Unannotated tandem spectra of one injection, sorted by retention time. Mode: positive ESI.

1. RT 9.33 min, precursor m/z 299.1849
strong (>30%): 299.1824
medium (5-30%): 283.1733 253.1723 252.8696 252.2346 252.1337 247.1666 241.1290 228.0468 215.1301 202.9055 197.1554 184.8891 153.0908 97.0990 90.9759

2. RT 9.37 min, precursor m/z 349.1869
strong (>30%): 349.1827
medium (5-30%): 347.1707
weak (<5%): 347.2964 303.1410 211.0048 205.0652 186.1119 177.0865 125.1006

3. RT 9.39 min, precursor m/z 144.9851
strong (>30%): 121.9663
medium (5-30%): 131.9609
weak (<5%): 123.9648

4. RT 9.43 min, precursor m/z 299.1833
strong (>30%): 299.1853
medium (5-30%): 297.1360 283.1801 261.2140 258.9336 235.8948 101.0598 89.0583

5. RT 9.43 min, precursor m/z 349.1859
strong (>30%): 349.1855
weak (<5%): 347.1180 333.2240 291.2615 289.2814 273.1454 180.8830 175.9766 164.1230 133.0836

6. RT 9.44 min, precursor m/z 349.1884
strong (>30%): 349.1846
medium (5-30%): 151.0946
weak (<5%): 347.1702 305.1364 287.0022 282.1787 255.0241 242.9620 230.8779 214.1064 204.9143 150.0471 135.0885 113.0538

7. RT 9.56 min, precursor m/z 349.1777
strong (>30%): 349.1822
medium (5-30%): 347.1639
weak (<5%): 347.1024 308.9544 308.2048 303.1392 273.0617 261.1253 181.9488

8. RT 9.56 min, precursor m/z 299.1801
strong (>30%): 299.1826
medium (5-30%): 297.1525 294.8093 206.1263 197.0749 183.1711 141.0898 85.9958
weak (<5%): 253.1830

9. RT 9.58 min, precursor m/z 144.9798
strong (>30%): 144.9810 121.9660
medium (5-30%): 133.9754 131.9595
weak (<5%): 122.9717

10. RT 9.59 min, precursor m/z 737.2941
strong (>30%): 569.3864
medium (5-30%): 698.9665 651.0039 573.2559 571.3847 570.3847 569.9291 403.0241 399.1891 399.0256 350.0405 312.0735 304.9933 303.6809 303.0552 301.1226 268.2973 144.0130

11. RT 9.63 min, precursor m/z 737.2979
strong (>30%): 570.3876 569.3854
medium (5-30%): 734.9739 734.0123 610.4225 576.3912 571.3937 547.1588 493.2514 417.7861 404.2834 253.0106 222.9796 124.0834
weak (<5%): 570.0507 376.2680 129.9865 111.0814

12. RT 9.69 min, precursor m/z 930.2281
strong (>30%): 930.2246
medium (5-30%): 927.2333 789.9417 767.8708 763.0715 760.0699 552.9086 464.8793 459.8654 455.9757 416.0372 371.0996 357.0655 328.7574 299.0607 265.0680 239.0502 197.0104

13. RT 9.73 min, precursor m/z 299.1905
strong (>30%): 297.2484 283.1685 255.1818 253.1728 229.1570 184.8915 132.9928

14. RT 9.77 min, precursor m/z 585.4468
strong (>30%): 585.4498
medium (5-30%): 80.9480
weak (<5%): 583.3615 582.3208 547.0807 529.3929 451.0018 421.1618 420.7952 304.9798 282.3356 282.2674 260.8929 215.0579 208.9118 190.8947 187.0622 184.9782

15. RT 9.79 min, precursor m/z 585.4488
strong (>30%): 585.4513
weak (<5%): 583.3032 583.2521 529.3831 422.7268 416.9902 286.8192 276.1337 250.8618 245.1152 198.0685 190.9704 190.9065 184.8885 165.9268 123.0511 121.0631 82.9439

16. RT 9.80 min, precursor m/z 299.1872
strong (>30%): 297.1697 283.1739 254.1856 253.1729 249.8919 208.0916 205.1211 189.0039 162.9069 143.9487 121.1015 80.9472

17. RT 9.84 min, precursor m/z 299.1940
strong (>30%): 253.1766 239.1363 217.1473 197.0625 184.8790 164.1352 107.9639 90.9781

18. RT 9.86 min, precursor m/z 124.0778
strong (>30%): 106.0618 98.9512 83.0618

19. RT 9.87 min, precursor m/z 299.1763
strong (>30%): 297.2484 253.1772 252.8684 243.1870 208.9855 164.1240 162.9957 133.0858
medium (5-30%): 297.1391 181.0446

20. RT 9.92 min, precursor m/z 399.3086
strong (>30%): 399.3081
medium (5-30%): 397.3410 397.2993 388.0136 378.0103 377.0082 369.2133 365.1778 337.9926 229.9201 227.9611 227.0968 204.9743 197.9701 159.9727 126.9669 117.9611
weak (<5%): 196.1335

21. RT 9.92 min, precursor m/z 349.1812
strong (>30%): 347.1607 329.0667 325.9568 303.1244 291.1243 284.8174 283.0213 267.1180 80.9332

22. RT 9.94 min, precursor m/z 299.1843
strong (>30%): 299.1833
medium (5-30%): 253.1765 230.1334 108.9780
weak (<5%): 273.0150 237.9928 184.9841 177.1147 173.1054 148.0729 136.0943 90.9779

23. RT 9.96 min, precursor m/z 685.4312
strong (>30%): 685.4412
medium (5-30%): 521.0795 470.9142 449.1351 447.0243 382.9529 377.1852 349.9554 331.1999 277.9342 234.1213 212.8846 206.1078 113.1038
weak (<5%): 601.0568 569.3895 216.9330 173.0762

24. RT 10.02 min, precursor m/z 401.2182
strong (>30%): 399.3079
medium (5-30%): 389.7048 378.2029 354.1790 353.6725 353.1820 352.6728 344.6590 343.1041 325.6530 245.9985 208.9169 203.0782 192.1359 184.8899 163.9751 132.0914 115.9625

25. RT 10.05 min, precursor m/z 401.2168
strong (>30%): 399.3108 389.7092 378.0047 368.0019 354.1756 353.6806 353.1807 352.6727
medium (5-30%): 390.2116 387.0050 381.6995 379.0009 373.1946 360.1861 358.0005 355.1763 167.9372 117.9599

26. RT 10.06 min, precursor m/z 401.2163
strong (>30%): 399.3076 378.0041 352.6791
medium (5-30%): 391.7038 390.2179 389.7067 387.0268 379.0005 374.1935 361.6868 355.1709 354.1801 353.6690 353.1671 347.0001 190.8917 173.9936 115.9671

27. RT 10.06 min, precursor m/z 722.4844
strong (>30%): 686.4396 685.4337
medium (5-30%): 664.4693 663.4612 551.3282 495.2672 439.2071
weak (<5%): 689.5837 687.4286 665.4454 608.3848 607.3882 496.2781 440.2082 383.1405 251.0415

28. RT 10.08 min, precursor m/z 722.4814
strong (>30%): 686.4368 685.4363
medium (5-30%): 663.4521 551.3223 495.2632
weak (<5%): 664.4549 608.4020 607.3822 552.3319 496.2679 440.2021 439.2139 384.1466 383.1395 327.0774

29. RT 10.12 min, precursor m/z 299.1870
strong (>30%): 299.1841
medium (5-30%): 259.9821 253.9852 196.1375
weak (<5%): 297.1624 233.0385 184.8822 160.0232

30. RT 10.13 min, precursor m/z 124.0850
strong (>30%): 124.0872
weak (<5%): 122.1248 116.9685 83.0520

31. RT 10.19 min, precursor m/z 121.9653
strong (>30%): 122.1187 122.0954 122.0795 122.0397 121.9532 121.0668 120.9908

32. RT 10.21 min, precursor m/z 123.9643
strong (>30%): 83.0599 82.0629 80.0466

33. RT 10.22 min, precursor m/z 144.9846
strong (>30%): 144.9823 121.9671
medium (5-30%): 131.9583
weak (<5%): 135.9706 126.9689 123.9617 116.9713 116.9485 105.9576

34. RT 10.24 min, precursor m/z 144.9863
strong (>30%): 121.9658
medium (5-30%): 132.9688 131.9624 123.9609 122.9617
weak (<5%): 133.9380 119.9760 117.9596 103.9555

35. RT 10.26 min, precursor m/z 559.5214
strong (>30%): 559.5153
medium (5-30%): 557.9363 539.1238 538.9990 521.0195 463.9952 437.1918 407.1977 393.0143 388.9870 322.9698 309.8133 271.1033 226.9498 184.9114 178.9014 158.9645 80.9441

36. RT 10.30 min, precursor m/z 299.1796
strong (>30%): 299.1834
medium (5-30%): 293.9766 252.8708 233.0190 213.0662 132.9756 129.9880
weak (<5%): 233.8963 186.8779 133.0903

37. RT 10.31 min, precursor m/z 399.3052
strong (>30%): 399.3074
medium (5-30%): 397.2950 397.1858 397.1486 358.0031 353.1905 289.1230 282.0624 190.8963 158.9941 130.9545 128.9522 115.9649 90.9800
weak (<5%): 213.0171 172.9827 125.0216 117.9615

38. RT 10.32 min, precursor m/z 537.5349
strong (>30%): 537.5384 282.2803
medium (5-30%): 535.0016 498.9957 489.8024 320.8624 316.8304 311.2544 310.3106 299.3080 283.2823 281.2959 271.2692 266.9373 198.9353
weak (<5%): 534.3363 495.3092 80.9423

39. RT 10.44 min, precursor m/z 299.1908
strong (>30%): 253.1763 253.0600 190.9295 158.9628 133.0771 129.9923 123.0482 89.0491

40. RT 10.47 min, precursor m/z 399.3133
strong (>30%): 397.2922 397.2475 397.2130 387.0280 376.9955 367.9534 358.1111 331.0793 328.9799 293.2045 284.8219 275.1277 149.9820 148.9604 136.9570 90.9770 86.0000 80.9464
